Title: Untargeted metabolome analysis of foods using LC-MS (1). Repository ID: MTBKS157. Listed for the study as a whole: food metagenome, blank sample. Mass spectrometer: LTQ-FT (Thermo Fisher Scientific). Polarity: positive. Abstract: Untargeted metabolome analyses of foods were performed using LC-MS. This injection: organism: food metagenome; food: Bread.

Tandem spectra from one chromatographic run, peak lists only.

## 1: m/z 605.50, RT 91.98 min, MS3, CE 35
strong (>30%): 265.2110 292.3153 266.3410 333.9646 319.2602 323.3126 321.4797 479.8231 245.2088 320.0034

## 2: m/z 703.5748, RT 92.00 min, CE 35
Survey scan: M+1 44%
strong (>30%): 685.5712
medium (5-30%): 684.8976
weak (<5%): 577.5153

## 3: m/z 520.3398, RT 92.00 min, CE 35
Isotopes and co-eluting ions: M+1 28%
strong (>30%): 502.4301
medium (5-30%): 184.0569

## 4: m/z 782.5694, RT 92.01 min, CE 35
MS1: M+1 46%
strong (>30%): 261.9841 526.5098 697.6690 518.2429
medium (5-30%): 496.5331 520.4486 486.8624 644.0999 444.7285 522.3937

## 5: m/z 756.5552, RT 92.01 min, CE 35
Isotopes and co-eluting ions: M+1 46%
strong (>30%): 478.5179 615.3245 345.1813 370.1347 681.3651 367.1991 289.7908

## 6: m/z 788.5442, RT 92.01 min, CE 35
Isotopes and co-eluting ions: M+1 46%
strong (>30%): 605.6286 604.7521
medium (5-30%): 603.9083
weak (<5%): 772.5621 740.5657

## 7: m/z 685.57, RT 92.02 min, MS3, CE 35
strong (>30%): 502.5936 626.3908

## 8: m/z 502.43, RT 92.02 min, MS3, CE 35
strong (>30%): 443.3358

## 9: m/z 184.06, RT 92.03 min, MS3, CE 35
strong (>30%): 86.0325 124.9824
medium (5-30%): 165.7282

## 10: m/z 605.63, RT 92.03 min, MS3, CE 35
strong (>30%): 540.3047

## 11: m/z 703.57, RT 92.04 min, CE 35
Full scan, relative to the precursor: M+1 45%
strong (>30%): 685.4726
medium (5-30%): 626.6707 365.4469
weak (<5%): 562.5524

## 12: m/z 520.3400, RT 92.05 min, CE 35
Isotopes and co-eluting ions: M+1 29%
strong (>30%): 502.4757
medium (5-30%): 184.0859

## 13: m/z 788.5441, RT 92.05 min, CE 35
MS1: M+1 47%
strong (>30%): 605.6321
medium (5-30%): 604.7780 603.6748

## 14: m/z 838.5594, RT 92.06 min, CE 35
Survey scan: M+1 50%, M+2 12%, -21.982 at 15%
strong (>30%): 653.5620
weak (<5%): 809.2495

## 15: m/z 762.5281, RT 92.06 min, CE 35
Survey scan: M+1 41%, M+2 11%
strong (>30%): 577.5244

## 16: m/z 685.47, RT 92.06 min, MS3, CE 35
strong (>30%): 626.3877 502.4284

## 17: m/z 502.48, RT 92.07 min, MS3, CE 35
strong (>30%): 443.2904

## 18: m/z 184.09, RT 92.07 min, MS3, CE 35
strong (>30%): 86.0364 124.9118
medium (5-30%): 71.0062 59.9939
weak (<5%): 166.1918

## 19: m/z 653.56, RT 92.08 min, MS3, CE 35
strong (>30%): 597.4487 341.2185 299.0386 263.2912 197.2329 211.0531
medium (5-30%): 579.5820 569.6751 224.9098 187.2381

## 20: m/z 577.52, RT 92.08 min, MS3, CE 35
strong (>30%): 265.3130
medium (5-30%): 239.2564 237.3298

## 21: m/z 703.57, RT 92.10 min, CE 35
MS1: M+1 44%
strong (>30%): 685.5186
medium (5-30%): 626.4731 577.6932
weak (<5%): 561.4446

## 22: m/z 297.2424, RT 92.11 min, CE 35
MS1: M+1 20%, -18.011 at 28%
strong (>30%): 279.1697
medium (5-30%): 261.3195

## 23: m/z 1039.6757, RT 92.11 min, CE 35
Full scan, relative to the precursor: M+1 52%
strong (>30%): 520.3303
medium (5-30%): 502.5465 623.4132 534.4237

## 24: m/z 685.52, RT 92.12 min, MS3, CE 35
strong (>30%): 502.6823 626.2603
medium (5-30%): 534.6633 626.8624

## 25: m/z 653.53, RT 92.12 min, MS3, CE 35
strong (>30%): 241.5482 210.8370 561.7205 197.0235 407.5227 195.1721 199.3984

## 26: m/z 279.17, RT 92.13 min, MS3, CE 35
strong (>30%): 261.3003 243.2131
medium (5-30%): 165.0718 163.1016 183.0203 169.1937 233.1956 179.1894 203.3633 221.1653

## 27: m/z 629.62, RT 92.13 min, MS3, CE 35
strong (>30%): 345.3646 213.2385
medium (5-30%): 289.4938 327.3918 221.2572

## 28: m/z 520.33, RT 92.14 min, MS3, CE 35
strong (>30%): 502.4725 184.0150
medium (5-30%): 174.9969

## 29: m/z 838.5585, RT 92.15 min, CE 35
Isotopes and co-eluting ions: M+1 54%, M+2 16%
strong (>30%): 653.5918
medium (5-30%): 740.7206 717.4170 778.7368 802.3065

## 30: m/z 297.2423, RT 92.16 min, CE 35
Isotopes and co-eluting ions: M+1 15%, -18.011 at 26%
strong (>30%): 279.2562
medium (5-30%): 261.2435

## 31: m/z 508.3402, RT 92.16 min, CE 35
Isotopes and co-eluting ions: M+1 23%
strong (>30%): 490.5026
medium (5-30%): 184.0490

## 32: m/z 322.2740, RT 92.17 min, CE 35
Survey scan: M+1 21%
strong (>30%): 304.3295 261.1645 243.1786
medium (5-30%): 226.2288 266.1557 240.1793 278.9194 200.1884 252.2404 238.2300

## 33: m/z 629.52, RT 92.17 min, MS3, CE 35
strong (>30%): 189.1505 225.0945 289.3207 275.5446 345.3782
medium (5-30%): 555.6700 291.3888 263.3577

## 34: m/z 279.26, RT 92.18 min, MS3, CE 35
strong (>30%): 261.2885 243.2431
medium (5-30%): 147.1070 251.4818 167.2666 165.0836 233.4203 162.9715 137.0631 150.8321

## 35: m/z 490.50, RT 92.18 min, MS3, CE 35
strong (>30%): 431.2489

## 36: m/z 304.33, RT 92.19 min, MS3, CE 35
strong (>30%): 287.2759 269.3774 260.3108 187.3703 196.3112 189.3989 156.9297 161.1725
medium (5-30%): 210.0121 94.9696

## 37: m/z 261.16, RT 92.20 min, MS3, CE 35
strong (>30%): 243.2588
medium (5-30%): 177.1576 187.0468 161.0483 201.1991 163.0995 153.2878 145.1832 202.9796 147.1268

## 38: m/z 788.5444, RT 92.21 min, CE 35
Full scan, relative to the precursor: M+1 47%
strong (>30%): 604.6436 603.7036

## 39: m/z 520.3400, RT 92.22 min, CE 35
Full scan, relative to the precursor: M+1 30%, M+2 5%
strong (>30%): 502.4092 503.4152
medium (5-30%): 183.9770

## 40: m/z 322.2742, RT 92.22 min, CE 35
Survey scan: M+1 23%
strong (>30%): 304.3069 261.2808 305.2736
medium (5-30%): 252.2236 242.7232 263.2899 226.1920 228.2051 214.2680 200.1211

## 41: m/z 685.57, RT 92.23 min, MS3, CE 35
strong (>30%): 626.3152
medium (5-30%): 502.5941

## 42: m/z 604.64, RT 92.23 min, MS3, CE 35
strong (>30%): 266.1837 263.3412 320.1355 265.2025 530.8622 548.5887 221.3851
medium (5-30%): 280.2452 196.4488 258.0300

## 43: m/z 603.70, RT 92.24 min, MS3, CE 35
strong (>30%): 263.2737 265.3344 529.6891 323.1105 266.4006 389.4338 267.2493
medium (5-30%): 245.4022 321.3188 319.1540

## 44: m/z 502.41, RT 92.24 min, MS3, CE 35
strong (>30%): 444.3034 443.1429
medium (5-30%): 280.5529 187.1542 164.1956 308.2186 175.1199

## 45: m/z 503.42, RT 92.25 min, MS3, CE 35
strong (>30%): 444.4016 443.5239
medium (5-30%): 280.3066

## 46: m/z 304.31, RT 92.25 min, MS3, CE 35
strong (>30%): 287.3192 248.0939 147.1598
medium (5-30%): 166.1912 242.9536 234.4606 149.1631 182.2527 144.7203 198.3198

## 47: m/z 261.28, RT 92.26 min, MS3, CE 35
strong (>30%): 243.2859
medium (5-30%): 233.1938 186.8710 194.8897 201.2764 161.2371 191.0587 146.9677 215.0942 160.6243

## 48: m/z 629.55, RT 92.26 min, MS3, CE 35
strong (>30%): 439.9009 341.2402 233.4943 199.3359 267.4363 207.0200 539.6041 366.1695 406.3505
medium (5-30%): 345.2692

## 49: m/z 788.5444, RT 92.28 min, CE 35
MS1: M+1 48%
strong (>30%): 603.5893

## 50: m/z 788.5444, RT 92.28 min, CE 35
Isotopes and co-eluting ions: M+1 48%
strong (>30%): 604.6437 603.6542

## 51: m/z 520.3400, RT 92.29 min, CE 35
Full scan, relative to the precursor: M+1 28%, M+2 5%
strong (>30%): 502.4229 503.4968
medium (5-30%): 184.0013

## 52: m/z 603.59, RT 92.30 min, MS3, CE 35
strong (>30%): 265.2706 319.4095 267.2781 263.2878
medium (5-30%): 323.3506 245.2820 449.9849 341.2955 227.2250 529.7745

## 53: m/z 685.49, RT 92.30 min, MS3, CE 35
strong (>30%): 626.3220
medium (5-30%): 502.4752 264.2742 278.3657
weak (<5%): 614.1005

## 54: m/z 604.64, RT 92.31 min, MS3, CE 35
strong (>30%): 266.5794 263.2400 320.3764 191.0667 319.2027 265.3256 267.5408 246.1084 248.2000 215.0252

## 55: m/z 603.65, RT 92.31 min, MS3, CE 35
strong (>30%): 265.2034 319.3471 263.4795
medium (5-30%): 529.3699 171.3474 247.3677

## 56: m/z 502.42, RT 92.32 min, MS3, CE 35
strong (>30%): 443.3229
medium (5-30%): 444.3509

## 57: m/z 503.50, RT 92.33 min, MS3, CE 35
strong (>30%): 444.2709
medium (5-30%): 443.2595 166.0408

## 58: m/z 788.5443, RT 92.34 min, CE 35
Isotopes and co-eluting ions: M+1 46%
strong (>30%): 603.5139

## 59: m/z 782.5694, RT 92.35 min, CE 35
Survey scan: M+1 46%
strong (>30%): 518.3416 262.1738 747.4991 500.6544 544.3748 618.8637 646.4653 633.0366 496.3398 526.5692

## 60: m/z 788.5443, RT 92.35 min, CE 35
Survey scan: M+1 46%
strong (>30%): 604.5659 603.5445

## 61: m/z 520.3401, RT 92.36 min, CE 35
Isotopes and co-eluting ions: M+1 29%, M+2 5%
strong (>30%): 502.4299 503.3866
medium (5-30%): 184.0051

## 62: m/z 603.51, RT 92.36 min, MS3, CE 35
strong (>30%): 265.2963 319.3466 529.5861 341.4392
medium (5-30%): 267.1789 173.0137 339.2762 203.0739 247.4678 321.2505

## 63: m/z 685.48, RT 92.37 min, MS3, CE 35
strong (>30%): 626.3107 502.6509
medium (5-30%): 626.9986 264.5815

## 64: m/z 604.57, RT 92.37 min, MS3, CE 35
strong (>30%): 265.3131 263.1569 320.0603 321.5871 245.3115 247.2373
medium (5-30%): 530.8444 267.3790 264.1341 248.2285

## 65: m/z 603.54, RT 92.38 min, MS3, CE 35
strong (>30%): 419.4152 215.2008 245.3025 237.4323 247.5125 341.5190 387.4783 339.2000

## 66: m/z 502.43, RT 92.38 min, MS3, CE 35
strong (>30%): 443.3065
medium (5-30%): 444.4207

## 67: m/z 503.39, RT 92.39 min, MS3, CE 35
strong (>30%): 444.3838
medium (5-30%): 443.4821

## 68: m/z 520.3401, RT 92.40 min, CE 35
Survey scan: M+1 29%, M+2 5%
strong (>30%): 502.4793
medium (5-30%): 184.0789

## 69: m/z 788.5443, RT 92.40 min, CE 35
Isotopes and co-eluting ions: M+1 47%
strong (>30%): 603.5458

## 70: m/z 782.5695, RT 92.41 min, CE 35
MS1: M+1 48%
strong (>30%): 725.5434 597.8947 482.7225 500.4031 701.5875 496.2856
medium (5-30%): 263.0124 262.3259 522.3396 261.1180

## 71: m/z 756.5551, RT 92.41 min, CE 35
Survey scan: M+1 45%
strong (>30%): 615.6696 496.3630 614.6638 299.2867 573.5645
medium (5-30%): 565.4857 525.2982 690.5921 729.0483 251.0404

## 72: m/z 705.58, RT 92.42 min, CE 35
strong (>30%): 686.5567 687.8174
medium (5-30%): 563.8678 661.9348 457.6506 504.6031 447.4564 322.1532 687.1600 591.0645

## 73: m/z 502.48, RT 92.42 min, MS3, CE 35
strong (>30%): 443.2808

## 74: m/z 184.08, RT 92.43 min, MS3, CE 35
strong (>30%): 85.9822
medium (5-30%): 166.1060 59.8635 124.9674

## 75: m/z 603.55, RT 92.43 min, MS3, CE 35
strong (>30%): 265.2636 529.6755 263.4041 319.3508 341.4017 247.2572
medium (5-30%): 511.2512 193.1874 528.8611 321.4384

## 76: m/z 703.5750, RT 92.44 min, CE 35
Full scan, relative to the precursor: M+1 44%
strong (>30%): 685.5443
medium (5-30%): 577.5945

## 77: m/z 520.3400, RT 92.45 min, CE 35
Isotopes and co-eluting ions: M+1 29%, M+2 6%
strong (>30%): 502.4189
medium (5-30%): 184.0094

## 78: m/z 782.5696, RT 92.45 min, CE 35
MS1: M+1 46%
strong (>30%): 592.9173 500.4316 715.6685 609.2722 523.1196 445.4768 501.6075 526.8614
medium (5-30%): 641.6227 429.2206

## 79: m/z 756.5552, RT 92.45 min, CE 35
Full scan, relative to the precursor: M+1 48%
strong (>30%): 565.1764 615.5500 478.4426 614.3593
medium (5-30%): 435.4689 496.1407 484.3125 392.4391 499.9411

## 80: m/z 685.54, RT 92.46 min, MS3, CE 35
strong (>30%): 626.4515 502.6810
medium (5-30%): 513.6112 264.4142 668.6400 278.2185 640.2586

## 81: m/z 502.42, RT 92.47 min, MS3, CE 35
strong (>30%): 443.3442

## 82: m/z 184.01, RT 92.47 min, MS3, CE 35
strong (>30%): 86.0203
medium (5-30%): 124.8733 165.9976

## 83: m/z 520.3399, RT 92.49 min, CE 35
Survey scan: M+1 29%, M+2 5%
strong (>30%): 502.3970
medium (5-30%): 183.9753

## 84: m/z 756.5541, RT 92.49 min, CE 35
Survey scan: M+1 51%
strong (>30%): 276.0600 565.3550 552.7974
medium (5-30%): 571.5524 718.3167 615.4764 712.4216 699.4033

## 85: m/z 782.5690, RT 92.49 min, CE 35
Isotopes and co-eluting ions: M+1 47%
strong (>30%): 504.7685 608.9360 747.3000 500.4802 445.5065 522.3113 497.6783 709.1786 601.2582 262.9899

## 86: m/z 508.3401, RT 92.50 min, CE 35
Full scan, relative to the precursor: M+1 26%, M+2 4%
strong (>30%): 490.3750
medium (5-30%): 184.0089

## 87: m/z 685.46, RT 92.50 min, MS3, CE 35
strong (>30%): 626.1723
medium (5-30%): 626.7801 502.8247

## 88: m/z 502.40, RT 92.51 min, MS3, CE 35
strong (>30%): 443.3667

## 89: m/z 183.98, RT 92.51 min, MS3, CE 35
strong (>30%): 124.9837 86.0433 59.8177
medium (5-30%): 165.9725 104.1517

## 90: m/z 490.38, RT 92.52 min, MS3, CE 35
strong (>30%): 431.2153
weak (<5%): 295.3626

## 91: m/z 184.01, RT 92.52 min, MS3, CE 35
strong (>30%): 86.0620
medium (5-30%): 124.9434

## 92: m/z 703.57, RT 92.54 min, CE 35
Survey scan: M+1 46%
strong (>30%): 685.5344
medium (5-30%): 364.3527

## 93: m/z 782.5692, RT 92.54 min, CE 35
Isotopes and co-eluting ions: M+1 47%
strong (>30%): 611.3812 504.5156 765.1794 518.7875 277.2726 581.4281 628.7299 361.8354 261.9984 754.1326

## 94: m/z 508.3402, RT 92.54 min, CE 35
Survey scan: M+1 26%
strong (>30%): 490.3925
medium (5-30%): 184.1221

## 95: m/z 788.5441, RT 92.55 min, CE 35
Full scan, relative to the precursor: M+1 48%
strong (>30%): 605.5374 604.5443 603.6377
medium (5-30%): 748.4499
weak (<5%): 691.6649 760.5022

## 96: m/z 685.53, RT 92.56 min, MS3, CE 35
strong (>30%): 626.1369 502.7806 249.5694
medium (5-30%): 529.4457 215.3457

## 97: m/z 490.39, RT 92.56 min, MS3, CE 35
strong (>30%): 431.3224

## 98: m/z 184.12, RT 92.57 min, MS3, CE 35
strong (>30%): 85.8895 124.9891
medium (5-30%): 59.8994
weak (<5%): 165.8575

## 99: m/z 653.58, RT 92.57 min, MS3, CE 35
strong (>30%): 201.3911 341.5499 249.3661 351.3513
medium (5-30%): 233.2991 597.8513 448.5195 299.2992 203.3208 259.2522

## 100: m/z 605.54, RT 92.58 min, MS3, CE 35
strong (>30%): 264.1270 233.1938 263.1879 341.2448 198.9518 265.1947 247.2253 326.5001
medium (5-30%): 251.3746 248.5334

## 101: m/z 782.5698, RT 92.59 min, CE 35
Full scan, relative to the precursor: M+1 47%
strong (>30%): 545.7595 765.3329 615.1937

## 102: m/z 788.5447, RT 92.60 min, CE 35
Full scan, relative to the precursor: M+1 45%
strong (>30%): 605.4852
medium (5-30%): 604.5861 603.6927 438.7565 656.0667

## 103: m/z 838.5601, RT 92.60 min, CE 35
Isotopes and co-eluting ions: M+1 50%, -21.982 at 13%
strong (>30%): 653.4788

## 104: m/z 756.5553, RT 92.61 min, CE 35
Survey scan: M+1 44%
strong (>30%): 727.9950 616.3912 242.8488 739.5081 690.5403 500.9912 476.5739 525.1911
medium (5-30%): 666.8782 518.8540

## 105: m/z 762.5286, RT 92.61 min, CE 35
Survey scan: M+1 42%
strong (>30%): 577.5825

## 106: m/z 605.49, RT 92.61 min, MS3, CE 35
strong (>30%): 566.9897 310.5446 166.7196
medium (5-30%): 379.3994

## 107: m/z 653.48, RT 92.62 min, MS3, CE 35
strong (>30%): 341.1234 247.4816 211.3036 308.6266 561.5919
medium (5-30%): 283.4987

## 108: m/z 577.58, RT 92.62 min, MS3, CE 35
strong (>30%): 265.3562 314.5622 247.3060 341.5894

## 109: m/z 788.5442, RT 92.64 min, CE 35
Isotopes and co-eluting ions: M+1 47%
strong (>30%): 605.6527 604.7809
medium (5-30%): 603.7579 525.8042 322.9446
weak (<5%): 238.0253

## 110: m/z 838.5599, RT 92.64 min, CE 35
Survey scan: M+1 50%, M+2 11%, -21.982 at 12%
strong (>30%): 653.5781
medium (5-30%): 740.7641

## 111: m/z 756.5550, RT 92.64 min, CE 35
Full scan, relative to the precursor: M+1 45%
strong (>30%): 708.5670 727.0457 739.9240 739.1779 501.4529 562.3044 704.2664 380.7815 369.8312 365.2823

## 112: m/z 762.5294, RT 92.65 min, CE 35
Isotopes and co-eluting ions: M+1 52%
strong (>30%): 577.5628

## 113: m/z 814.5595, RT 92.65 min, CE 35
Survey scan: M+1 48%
strong (>30%): 629.5326
medium (5-30%): 543.5099

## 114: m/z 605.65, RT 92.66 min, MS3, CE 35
strong (>30%): 301.3707 321.5745 318.9153

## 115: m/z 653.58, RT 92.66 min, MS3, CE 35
strong (>30%): 341.4604 201.2047 275.6382 253.2692 369.2841 577.0847

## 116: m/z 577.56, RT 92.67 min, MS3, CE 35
strong (>30%): 340.9380 264.1251 246.9287 239.0475 503.5550 214.7877

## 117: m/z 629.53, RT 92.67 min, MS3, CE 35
strong (>30%): 555.5052 182.8280 341.5142 323.6495 247.2088 325.6704 216.9397 305.1076 343.4641
medium (5-30%): 225.0959

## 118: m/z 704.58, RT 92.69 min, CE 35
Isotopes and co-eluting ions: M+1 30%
strong (>30%): 685.4775 686.5788
medium (5-30%): 563.3047 626.4492 210.2537 670.4214
weak (<5%): 446.7737
